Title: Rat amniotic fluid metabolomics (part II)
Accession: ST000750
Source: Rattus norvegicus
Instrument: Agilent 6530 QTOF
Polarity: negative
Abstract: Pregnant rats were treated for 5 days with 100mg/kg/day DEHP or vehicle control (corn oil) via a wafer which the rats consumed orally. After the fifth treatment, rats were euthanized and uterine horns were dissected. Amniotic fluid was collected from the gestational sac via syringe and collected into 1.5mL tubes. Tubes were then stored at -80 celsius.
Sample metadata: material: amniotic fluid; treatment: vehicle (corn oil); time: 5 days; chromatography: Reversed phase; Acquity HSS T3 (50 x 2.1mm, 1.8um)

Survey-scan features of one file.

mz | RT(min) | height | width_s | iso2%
92.928 | 4.62 | 9.2e2 | 12 | -
232.915 | 4.63 | 1.7e3 | 30 | -
138.055 | 4.64 | 3.0e3 | 6 | -
182.046 | 4.64 | 1.5e3 | 11 | -
136.863 | 4.67 | 1.0e3 | 36 | -
401.027 | 4.70 | 9.7e2 | 4 | -
209.065 | 4.70 | 9.0e2 | 12 | -
343.070 | 4.70 | 4.1e3 | 5 | -
349.088 | 4.70 | 3.1e3 | 6 | -
241.069 | 4.70 | 2.6e3 | 12 | -
433.146 | 4.70 | 1.9e3 | 4 | -
339.059 | 4.70 | 1.6e3 | 6 | -
162.838 | 4.70 | 1.6e3 | 6 | -
255.001 | 4.70 | 1.4e3 | 8 | -
333.026 | 4.70 | 1.4e3 | 5 | -
199.043 | 4.70 | 9.0e2 | 8 | -
250.982 | 4.70 | 9.0e2 | 7 | -
248.985 | 4.71 | 2.4e3 | 9 | -
411.057 | 4.71 | 1.7e3 | 7 | -
495.117 | 4.71 | 1.2e3 | 4 | -
417.075 | 4.71 | 1.0e3 | 6 | -
274.984 | 4.71 | 8.9e2 | 8 | -
189.011 | 4.72 | 3.8e3 | 11 | -
327.001 | 4.72 | 3.4e3 | 13 | -
198.046 | 4.72 | 2.7e3 | 11 | -
160.842 | 4.72 | 1.3e3 | 7 | -
394.989 | 4.72 | 1.2e3 | 14 | -
427.127 | 4.72 | 1.1e3 | 5 | -
214.033 | 4.72 | 9.5e2 | 14 | -
85.067 | 4.73 | 1.3e3 | 6 | -
309.118 | 4.75 | 1.1e3 | 7 | -
179.054 | 4.78 | 1.2e3 | 11 | -
178.051 | 4.80 | 4.4e3 | 8 | -
232.919 | 4.80 | 1.3e3 | 2 | -
207.931 | 4.82 | 1.3e3 | 85 | -
189.015 | 4.85 | 1.9e3 | 3 | -
215.031 | 4.86 | 1.1e3 | 11 | -
188.035 | 4.89 | 2.0e3 | 9 | -
121.029 | 4.92 | 1.6e3 | 5 | -
215.033 | 4.93 | 1.2e3 | 30 | -
